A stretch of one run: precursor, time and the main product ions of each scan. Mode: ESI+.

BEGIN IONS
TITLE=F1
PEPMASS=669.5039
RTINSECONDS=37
319.199 6
455.983 10
538.009 7
540.003 20
558.011 6
602.015 35
603.020 13
622.029 100
623.031 22
624.033 9
641.000 6
END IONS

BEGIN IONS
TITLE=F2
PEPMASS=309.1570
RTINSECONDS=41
129.026 24
173.053 13
181.049 100
182.052 10
220.038 12
225.075 73
226.079 10
231.065 46
232.070 8
242.055 12
260.068 21
274.046 9
275.091 80
276.094 18
END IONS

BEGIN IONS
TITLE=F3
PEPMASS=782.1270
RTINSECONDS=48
144.080 100
145.083 9
161.105 11
622.029 18
623.020 3
END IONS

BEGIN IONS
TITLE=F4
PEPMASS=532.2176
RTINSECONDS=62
158.096 5
260.061 5
261.075 9
265.086 16
275.040 8
275.092 14
293.081 8
313.149 5
326.110 6
342.115 12
357.132 6
473.144 100
474.151 32
532.223 9
END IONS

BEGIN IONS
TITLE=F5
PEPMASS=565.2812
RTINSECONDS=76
107.047 6
123.045 5
139.036 5
147.041 10
148.044 3
167.036 3
260.065 4
273.073 4
565.282 100
END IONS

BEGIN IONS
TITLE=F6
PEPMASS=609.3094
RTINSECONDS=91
298.003 3
321.207 4
339.222 5
553.758 3
609.311 100
END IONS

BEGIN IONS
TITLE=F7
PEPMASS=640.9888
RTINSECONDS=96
181.046 8
212.978 7
240.922 6
311.947 11
339.220 6
499.993 9
518.009 12
540.009 12
562.013 12
582.025 20
583.021 13
602.030 100
603.023 23
638.008 6
END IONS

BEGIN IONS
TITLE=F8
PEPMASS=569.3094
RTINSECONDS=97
131.058 3
247.078 3
343.973 5
427.992 3
569.316 100
END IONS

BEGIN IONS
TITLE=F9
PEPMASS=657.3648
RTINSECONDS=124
187.106 2
229.156 3
433.192 2
602.025 2
654.330 2
657.367 100
END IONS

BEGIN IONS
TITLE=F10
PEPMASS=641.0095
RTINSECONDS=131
147.042 5
149.065 5
151.039 5
222.110 8
248.113 6
455.984 6
473.154 5
517.998 11
538.027 9
602.023 100
603.025 16
604.014 6
619.962 7
639.267 5
END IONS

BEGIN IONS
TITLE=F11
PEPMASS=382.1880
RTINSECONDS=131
115.960 93
144.957 57
161.083 68
227.924 54
233.070 70
250.979 60
261.165 55
265.081 61
295.134 59
309.950 64
313.206 74
331.212 62
380.128 56
382.188 100
END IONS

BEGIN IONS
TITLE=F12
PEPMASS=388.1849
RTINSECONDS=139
93.073 6
105.068 10
107.047 11
112.086 10
133.064 55
134.066 7
137.069 8
191.071 100
221.094 6
233.096 8
291.082 7
353.144 8
371.164 8
388.187 53
END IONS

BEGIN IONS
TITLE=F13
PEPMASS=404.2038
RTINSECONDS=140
156.077 42
192.070 50
193.070 59
198.080 43
205.087 40
261.100 81
277.185 42
319.127 37
331.169 48
337.203 84
339.216 100
358.084 38
401.692 39
402.199 37
END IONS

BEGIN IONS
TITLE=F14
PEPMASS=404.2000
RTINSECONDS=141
99.042 59
119.973 40
135.970 39
150.961 37
207.060 45
223.067 56
242.931 38
252.082 40
290.721 40
321.205 56
337.179 40
337.206 38
339.217 54
404.201 100
END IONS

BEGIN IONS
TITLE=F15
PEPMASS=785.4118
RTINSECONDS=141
245.124 4
247.148 3
331.081 58
332.084 8
343.086 3
411.206 3
495.122 2
777.750 3
785.414 100
END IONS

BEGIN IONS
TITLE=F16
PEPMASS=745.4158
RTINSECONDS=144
86.099 2
129.109 2
301.078 2
411.094 2
468.849 2
705.988 6
743.387 3
745.420 100
END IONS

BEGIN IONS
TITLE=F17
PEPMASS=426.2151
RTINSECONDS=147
120.072 59
180.076 44
180.104 97
251.084 58
261.075 39
271.148 50
287.145 78
301.976 51
331.213 46
335.071 40
374.075 40
375.199 54
393.202 49
426.220 100
END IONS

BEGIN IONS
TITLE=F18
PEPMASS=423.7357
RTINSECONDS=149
84.077 18
99.043 16
133.088 15
173.076 13
180.102 100
207.053 20
217.135 18
222.111 14
255.068 14
269.086 13
282.128 14
287.148 13
347.173 24
393.187 21
END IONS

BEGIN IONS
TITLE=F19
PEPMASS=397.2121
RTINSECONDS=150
115.958 18
126.093 7
133.972 16
150.095 9
159.969 9
198.092 10
212.106 8
247.933 19
272.128 100
273.132 14
284.123 7
308.143 6
339.232 7
393.973 14
END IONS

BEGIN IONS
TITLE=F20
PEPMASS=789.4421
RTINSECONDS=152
136.079 8
213.139 4
227.144 5
355.211 5
440.159 5
599.159 5
644.005 4
789.447 100
END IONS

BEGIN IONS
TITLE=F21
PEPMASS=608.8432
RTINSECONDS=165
89.063 11
99.044 8
133.084 16
136.075 7
287.148 7
330.152 7
345.178 99
346.187 10
349.184 14
393.208 12
470.265 100
471.269 7
486.262 60
487.264 9
END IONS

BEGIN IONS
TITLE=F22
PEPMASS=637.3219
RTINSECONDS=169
343.164 40
344.172 100
345.174 18
346.179 3
469.254 12
470.264 4
512.239 11
513.245 6
637.324 22
END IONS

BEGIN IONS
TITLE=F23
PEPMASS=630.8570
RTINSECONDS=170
123.045 40
133.085 54
243.115 58
261.131 66
287.154 38
294.114 47
303.079 43
305.157 51
349.179 62
393.214 52
437.237 100
438.239 42
481.266 63
525.292 53
END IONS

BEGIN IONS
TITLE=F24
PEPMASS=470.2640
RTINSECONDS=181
111.043 7
159.118 6
166.086 16
178.087 6
180.099 7
199.147 6
285.164 6
303.136 6
344.170 16
345.181 100
346.181 29
367.145 6
468.280 6
470.266 33
END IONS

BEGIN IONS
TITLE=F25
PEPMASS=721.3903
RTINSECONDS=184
133.087 10
155.069 10
173.076 13
177.110 13
217.101 12
305.161 16
350.195 9
393.223 14
481.262 21
525.285 18
718.385 22
718.872 9
719.383 13
721.397 100
END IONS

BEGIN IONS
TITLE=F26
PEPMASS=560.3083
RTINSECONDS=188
130.091 4
133.087 14
159.097 3
177.111 8
233.068 4
277.096 3
308.158 3
343.175 4
377.137 4
396.319 3
398.332 3
411.125 4
558.379 100
560.314 55
END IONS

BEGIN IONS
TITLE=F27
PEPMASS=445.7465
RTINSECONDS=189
98.097 8
398.290 4
398.342 100
399.346 35
400.348 5
430.332 6
445.748 58
END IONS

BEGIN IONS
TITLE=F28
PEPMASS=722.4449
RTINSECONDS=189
89.060 2
129.104 2
133.088 5
137.058 2
155.071 2
163.078 2
177.114 2
178.120 2
229.153 2
290.148 1
308.695 2
466.144 1
581.244 2
722.449 100
END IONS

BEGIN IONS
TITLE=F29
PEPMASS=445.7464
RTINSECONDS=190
128.070 5
255.212 3
273.224 3
398.342 9
399.348 3
430.332 100
431.336 8
445.750 5
END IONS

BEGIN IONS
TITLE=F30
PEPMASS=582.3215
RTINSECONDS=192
133.085 15
137.059 10
159.093 9
177.098 9
177.115 12
219.014 9
228.043 10
229.048 12
337.213 7
398.350 7
558.017 14
579.275 6
579.407 15
582.323 100
END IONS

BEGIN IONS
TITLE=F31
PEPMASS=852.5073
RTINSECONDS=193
850.498 7
852.514 100
END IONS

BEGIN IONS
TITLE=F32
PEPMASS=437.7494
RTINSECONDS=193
98.095 35
107.050 12
150.091 13
163.037 17
188.071 12
202.103 14
228.039 19
229.046 19
243.103 10
269.089 13
319.183 12
398.346 100
399.342 43
400.350 18
END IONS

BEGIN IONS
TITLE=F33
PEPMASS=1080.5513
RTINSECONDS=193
852.512 100
853.518 45
854.518 13
END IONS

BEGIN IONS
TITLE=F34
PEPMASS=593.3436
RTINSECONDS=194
89.061 31
133.086 100
177.114 71
221.139 33
316.117 30
339.223 14
343.157 13
344.173 17
345.181 44
398.346 22
468.250 45
469.257 25
470.265 20
471.266 13
END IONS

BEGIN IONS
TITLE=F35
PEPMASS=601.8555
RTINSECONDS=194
89.061 24
133.086 100
144.080 24
149.060 10
177.112 67
188.109 15
221.140 33
251.075 12
265.163 12
287.149 10
339.225 11
347.170 11
435.223 9
551.295 11
END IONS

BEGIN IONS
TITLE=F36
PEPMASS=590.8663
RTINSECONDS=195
89.062 15
133.085 36
166.084 9
177.113 37
180.105 8
221.140 10
316.120 7
343.164 13
344.174 21
345.183 67
398.346 9
468.250 100
469.247 15
470.262 31
END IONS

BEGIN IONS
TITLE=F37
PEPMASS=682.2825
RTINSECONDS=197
147.044 7
175.041 4
177.054 3
179.070 12
207.066 28
208.069 4
221.082 100
222.085 11
623.217 6
682.290 5
END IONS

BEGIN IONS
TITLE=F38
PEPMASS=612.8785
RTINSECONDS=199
89.061 20
131.069 13
133.086 100
167.074 6
177.112 43
221.136 14
259.113 6
265.171 6
302.159 6
309.194 8
347.161 6
490.236 6
523.257 6
611.336 6
END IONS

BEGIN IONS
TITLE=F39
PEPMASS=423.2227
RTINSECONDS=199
123.043 7
126.092 10
163.027 13
207.055 19
221.115 10
233.075 15
235.127 9
236.129 13
243.090 8
251.083 20
277.092 12
295.144 100
296.151 94
331.218 9
END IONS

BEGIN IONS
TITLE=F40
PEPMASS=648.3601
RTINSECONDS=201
89.058 1
133.086 4
144.077 3
166.093 1
177.111 3
188.105 2
210.118 1
221.136 1
243.120 1
283.176 1
645.358 3
645.859 3
646.362 2
648.365 100
END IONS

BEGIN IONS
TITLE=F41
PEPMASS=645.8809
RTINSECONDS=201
89.059 30
133.087 100
134.088 14
144.076 24
166.091 22
177.113 75
188.105 24
210.116 11
221.142 37
243.118 10
283.177 13
567.302 12
639.355 12
644.010 12
END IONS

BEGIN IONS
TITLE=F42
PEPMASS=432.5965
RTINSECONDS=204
100.075 4
128.071 25
140.107 4
161.134 8
255.211 5
273.221 10
430.332 100
END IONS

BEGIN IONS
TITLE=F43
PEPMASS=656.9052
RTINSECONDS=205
89.060 29
133.085 85
134.093 18
175.094 17
177.113 100
178.115 11
199.096 8
221.139 16
266.071 20
267.154 9
492.245 14
493.254 12
523.263 12
525.292 11
END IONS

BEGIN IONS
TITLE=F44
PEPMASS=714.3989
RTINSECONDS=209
89.060 1
133.086 3
144.077 2
166.091 2
177.112 3
188.104 2
210.116 1
221.139 1
251.089 1
283.174 1
711.397 3
711.901 2
712.401 2
714.404 100
END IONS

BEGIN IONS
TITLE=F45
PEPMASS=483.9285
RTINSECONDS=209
89.059 22
133.087 59
160.046 20
163.027 21
177.111 53
207.055 35
221.138 23
233.069 55
251.081 73
277.095 47
321.121 23
481.932 53
482.260 86
483.933 100
END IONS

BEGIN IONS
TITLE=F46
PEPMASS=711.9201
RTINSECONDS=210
89.061 19
133.086 100
144.077 47
166.089 33
175.094 9
177.112 96
188.102 38
210.121 14
221.138 19
251.089 12
283.173 11
309.191 10
613.340 9
701.398 9
END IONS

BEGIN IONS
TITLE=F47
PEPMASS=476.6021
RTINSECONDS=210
89.060 32
133.087 100
177.112 49
196.087 11
207.055 12
218.099 14
221.137 15
233.072 22
251.086 16
277.099 20
287.146 15
375.199 13
393.206 15
435.222 13
END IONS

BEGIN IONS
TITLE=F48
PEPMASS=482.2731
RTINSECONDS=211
89.060 19
133.087 100
138.031 16
152.059 15
163.032 22
174.074 24
177.111 46
196.088 19
207.056 49
222.114 17
233.070 65
251.082 49
277.097 61
321.119 27
END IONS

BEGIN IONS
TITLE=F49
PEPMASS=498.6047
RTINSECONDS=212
133.087 40
144.078 17
163.028 12
177.112 32
196.087 13
207.055 20
218.102 13
221.141 13
233.071 27
251.077 23
277.096 25
496.603 76
496.937 58
498.608 100
END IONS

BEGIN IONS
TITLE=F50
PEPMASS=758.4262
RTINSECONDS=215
89.061 2
131.069 1
133.086 6
144.077 5
166.091 3
177.113 4
188.104 2
210.117 2
221.137 3
745.423 1
755.418 3
755.930 3
756.425 2
758.429 100
END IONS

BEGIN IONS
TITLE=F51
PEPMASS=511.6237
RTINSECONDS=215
89.061 26
133.086 100
144.078 29
174.074 35
177.113 80
182.060 21
196.088 31
207.055 36
218.099 21
221.138 30
233.071 37
251.082 58
262.125 24
277.097 48
END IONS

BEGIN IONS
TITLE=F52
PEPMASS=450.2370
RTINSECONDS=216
128.070 3
250.110 4
251.118 4
310.131 7
325.155 100
326.159 19
430.332 23
431.336 10
END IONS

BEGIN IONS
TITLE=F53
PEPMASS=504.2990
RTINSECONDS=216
87.045 12
89.059 36
102.067 10
133.086 100
134.087 6
144.075 9
152.062 6
177.112 63
178.118 7
221.139 17
251.085 6
393.214 9
437.236 6
481.267 7
END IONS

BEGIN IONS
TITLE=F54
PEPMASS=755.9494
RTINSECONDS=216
87.042 10
89.060 16
102.070 13
113.060 8
124.083 6
133.088 100
144.079 8
146.093 16
177.111 47
178.113 7
221.136 17
283.178 6
309.190 6
331.174 6
END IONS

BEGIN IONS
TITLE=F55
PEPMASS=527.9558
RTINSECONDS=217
89.060 6
133.086 22
144.079 12
166.091 8
177.112 20
188.104 6
207.056 6
233.068 8
251.081 7
262.126 5
277.096 10
525.954 43
526.289 36
527.960 100
END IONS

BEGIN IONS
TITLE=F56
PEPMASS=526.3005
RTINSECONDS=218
89.058 20
133.086 100
144.077 43
166.090 42
174.075 22
177.111 65
188.104 29
196.089 26
207.057 18
218.099 18
221.137 44
233.071 24
251.079 34
277.096 34
END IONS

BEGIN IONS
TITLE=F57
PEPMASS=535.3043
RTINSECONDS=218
89.060 31
133.086 100
144.077 18
166.091 16
177.113 68
188.103 19
196.087 17
210.117 10
221.139 29
349.180 9
375.205 10
437.239 12
481.264 15
525.289 11
END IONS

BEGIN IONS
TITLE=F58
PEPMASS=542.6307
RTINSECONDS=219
89.061 4
133.086 12
144.077 9
166.091 6
177.113 11
188.105 5
210.117 4
221.139 3
233.069 3
277.095 4
526.290 3
540.628 35
540.963 34
542.634 100
END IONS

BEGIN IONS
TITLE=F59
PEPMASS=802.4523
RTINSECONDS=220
89.059 2
133.085 7
134.089 1
144.077 5
166.090 4
175.094 2
177.111 7
188.103 4
221.138 2
283.178 2
799.459 4
799.956 3
800.468 2
802.456 100
END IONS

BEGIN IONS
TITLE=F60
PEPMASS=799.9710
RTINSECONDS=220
89.060 31
117.095 12
133.086 100
144.078 22
166.092 39
177.112 62
188.105 46
210.118 11
221.141 36
265.164 13
283.180 14
309.190 14
353.218 10
683.393 13
END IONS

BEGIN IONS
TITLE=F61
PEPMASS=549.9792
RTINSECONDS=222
89.061 32
133.086 100
144.078 43
152.062 13
166.090 21
174.076 18
177.113 86
188.102 13
196.085 11
199.095 11
221.140 26
299.199 16
437.238 12
525.283 14
END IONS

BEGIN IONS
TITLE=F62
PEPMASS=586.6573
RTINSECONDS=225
89.060 3
133.087 11
144.078 8
166.090 7
177.113 9
188.106 5
210.117 3
221.139 4
232.130 3
233.070 2
558.022 3
584.657 22
584.990 23
586.661 100
END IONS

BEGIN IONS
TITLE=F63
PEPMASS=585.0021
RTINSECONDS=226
89.060 29
131.069 13
133.086 100
144.077 69
166.091 54
177.112 91
188.102 31
210.119 27
221.141 28
251.082 16
277.099 19
558.021 30
569.314 15
END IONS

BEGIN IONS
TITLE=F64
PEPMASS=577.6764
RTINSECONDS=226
89.061 17
133.086 100
144.077 41
166.093 18
177.113 80
188.103 25
196.087 13
199.095 12
221.139 33
251.084 10
283.175 10
393.208 10
419.225 10
569.316 10
END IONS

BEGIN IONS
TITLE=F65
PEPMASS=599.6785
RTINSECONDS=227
89.060 29
133.087 100
138.034 21
144.077 66
166.091 66
177.113 84
188.104 44
210.118 26
221.139 40
232.130 25
277.093 16
419.229 13
463.252 12
569.317 17
END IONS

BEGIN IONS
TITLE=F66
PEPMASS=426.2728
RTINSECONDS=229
122.099 12
126.092 6
150.089 3
180.101 10
241.168 3
272.151 7
286.172 4
300.187 15
301.193 100
302.195 15
303.171 4
303.200 3
351.174 4
426.276 33
END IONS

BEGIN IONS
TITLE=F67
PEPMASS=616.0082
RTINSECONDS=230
89.061 5
133.086 27
144.077 18
166.091 11
177.113 25
188.103 11
210.117 7
221.140 10
283.177 4
375.202 5
613.345 4
614.010 23
614.343 17
616.012 100
END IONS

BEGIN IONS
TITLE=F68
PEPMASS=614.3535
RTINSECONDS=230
89.060 25
131.066 14
133.087 100
144.077 55
166.091 50
177.111 82
182.060 17
188.103 52
204.073 20
210.116 24
221.139 23
277.097 12
375.201 13
479.250 12
END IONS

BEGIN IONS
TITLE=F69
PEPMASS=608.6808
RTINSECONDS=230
89.060 23
102.068 12
133.085 100
134.091 13
144.078 32
166.091 17
177.112 96
180.098 13
188.102 21
221.139 37
283.176 14
330.097 15
393.212 16
435.217 15
END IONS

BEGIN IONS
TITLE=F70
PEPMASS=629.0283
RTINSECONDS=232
89.061 20
133.085 100
134.090 17
144.077 66
152.060 19
166.091 40
177.112 88
188.104 46
199.098 18
221.140 45
232.131 18
277.098 17
287.147 23
613.334 16
END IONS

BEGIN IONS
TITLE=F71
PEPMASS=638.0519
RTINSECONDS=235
89.060 39
113.061 7
115.077 8
117.088 7
131.052 6
131.068 6
133.086 100
155.101 7
175.097 15
177.114 42
178.119 9
221.137 17
243.090 7
602.013 13
END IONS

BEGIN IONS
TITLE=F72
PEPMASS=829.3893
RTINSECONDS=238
120.082 6
146.061 8
250.156 100
251.157 21
252.163 6
265.132 7
293.129 11
310.194 9
312.217 6
338.188 14
356.199 8
474.210 6
723.342 8
829.391 16
END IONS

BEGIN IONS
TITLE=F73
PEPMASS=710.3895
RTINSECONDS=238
293.075 8
293.122 9
398.185 6
400.184 7
458.209 8
459.217 6
460.221 11
511.268 8
584.305 7
585.310 57
586.313 17
708.377 16
708.433 13
710.396 100
END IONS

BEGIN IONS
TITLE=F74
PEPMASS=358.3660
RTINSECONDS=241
95.064 5
123.041 5
151.084 5
157.098 5
170.153 5
185.105 5
194.865 6
202.219 26
269.130 5
337.200 8
358.371 100
END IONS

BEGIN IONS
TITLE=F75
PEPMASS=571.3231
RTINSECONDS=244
148.073 21
202.084 15
277.168 11
315.165 14
321.157 78
322.161 76
323.169 50
402.260 18
446.243 50
447.250 68
448.260 67
449.258 19
527.336 15
571.328 100
END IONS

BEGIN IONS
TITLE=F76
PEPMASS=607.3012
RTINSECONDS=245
148.073 15
180.102 18
300.180 11
315.053 11
321.163 16
322.161 21
323.172 21
324.179 9
446.196 9
446.240 49
447.252 26
448.255 37
571.326 100
572.326 37
END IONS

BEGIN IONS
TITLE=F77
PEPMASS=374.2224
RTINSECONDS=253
181.108 4
206.087 4
207.084 5
220.100 16
221.062 3
221.109 28
222.111 4
235.123 37
236.126 6
247.930 7
249.138 46
250.146 100
251.149 19
355.262 4
END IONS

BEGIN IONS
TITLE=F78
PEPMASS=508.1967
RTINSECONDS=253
125.062 6
133.064 41
145.102 8
153.056 8
161.127 6
165.029 6
165.056 100
166.058 5
232.096 8
285.114 19
286.118 11
303.120 19
428.327 6
446.333 5
END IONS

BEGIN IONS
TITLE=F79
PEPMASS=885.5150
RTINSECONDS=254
137.057 5
180.102 9
343.166 16
456.238 6
468.249 27
469.247 10
593.334 30
594.321 5
595.347 6
635.347 7
760.424 16
761.442 7
883.496 5
885.514 100
END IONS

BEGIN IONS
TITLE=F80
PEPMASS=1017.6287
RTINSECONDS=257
185.130 21
187.149 48
201.165 31
235.133 23
391.302 45
409.312 51
435.284 27
437.307 100
438.303 23
451.278 31
453.306 25
455.319 67
456.323 28
481.296 42
END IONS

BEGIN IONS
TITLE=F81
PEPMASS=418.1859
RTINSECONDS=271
130.065 39
131.070 7
168.099 3
244.096 100
245.098 15
274.106 5
287.122 4
289.128 56
290.131 7
295.145 5
END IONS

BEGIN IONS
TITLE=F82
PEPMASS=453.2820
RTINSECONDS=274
145.107 5
180.099 24
185.132 6
249.111 6
266.091 6
351.248 15
375.251 10
383.291 6
393.255 9
394.277 5
432.213 6
450.232 5
451.250 8
453.282 100
END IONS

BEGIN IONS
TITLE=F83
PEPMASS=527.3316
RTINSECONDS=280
120.081 8
124.080 6
138.052 5
165.088 6
179.071 5
185.131 6
207.092 7
209.075 12
269.159 5
300.151 5
302.991 5
383.171 6
525.280 7
527.335 100
END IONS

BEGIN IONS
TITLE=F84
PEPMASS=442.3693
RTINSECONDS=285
97.100 6
120.080 6
149.076 5
175.111 11
181.125 5
189.078 5
189.130 7
215.147 7
236.064 5
293.099 5
293.188 7
423.264 5
442.366 100
END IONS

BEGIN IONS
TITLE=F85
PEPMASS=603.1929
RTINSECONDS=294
180.054 9
337.207 15
406.095 81
407.094 19
420.101 9
434.122 10
463.096 13
478.107 28
479.051 11
479.118 100
480.129 94
481.139 24
601.177 9
603.201 23
END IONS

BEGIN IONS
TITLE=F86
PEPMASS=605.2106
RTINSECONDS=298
315.050 14
480.128 100
481.130 29
482.133 4
605.212 5
END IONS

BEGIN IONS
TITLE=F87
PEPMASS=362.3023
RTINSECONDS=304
91.055 30
95.088 7
109.100 6
136.109 7
139.014 5
159.115 8
165.093 7
167.070 6
193.046 12
270.195 7
270.242 100
271.241 17
339.220 8
362.306 54
END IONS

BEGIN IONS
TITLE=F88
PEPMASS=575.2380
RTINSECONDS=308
183.101 7
189.048 9
202.087 10
283.067 15
285.072 11
304.122 8
312.087 10
330.097 100
331.102 19
347.226 7
404.176 8
450.155 84
451.166 18
575.237 11
END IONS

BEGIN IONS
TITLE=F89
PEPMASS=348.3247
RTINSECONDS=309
91.054 56
119.084 50
149.070 62
158.059 23
175.086 100
192.064 32
218.080 56
219.085 16
221.093 50
244.202 15
256.264 98
257.267 20
287.212 31
348.323 76
END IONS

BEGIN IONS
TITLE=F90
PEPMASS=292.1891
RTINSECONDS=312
95.089 3
105.014 3
105.032 4
106.061 3
109.068 5
109.101 4
123.043 100
124.049 12
135.080 3
135.120 11
153.127 4
168.100 5
200.119 3
209.107 3
END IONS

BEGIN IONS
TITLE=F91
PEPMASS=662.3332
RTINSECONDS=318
121.064 39
135.078 9
149.024 8
181.080 6
189.007 7
203.117 31
220.119 6
247.046 7
289.154 6
299.145 7
312.150 6
323.173 9
341.186 100
342.192 15
END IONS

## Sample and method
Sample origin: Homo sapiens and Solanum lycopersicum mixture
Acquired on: maXis
Study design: Benchmark dataset of defined mixtures of four extracts (NIST human serum, two human fecal samples, tomato seedling) at different ratios, run in triplicate. Three chromatographic conditions were run on a qTOF to test ordination methods.
Run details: extract: 70/30 methanol/water, SPE Oasis HLB; material: mixture of human serum (NIST SRM 1950), human fecal extracts and tomato seedling extract; serum percent: 0
Project: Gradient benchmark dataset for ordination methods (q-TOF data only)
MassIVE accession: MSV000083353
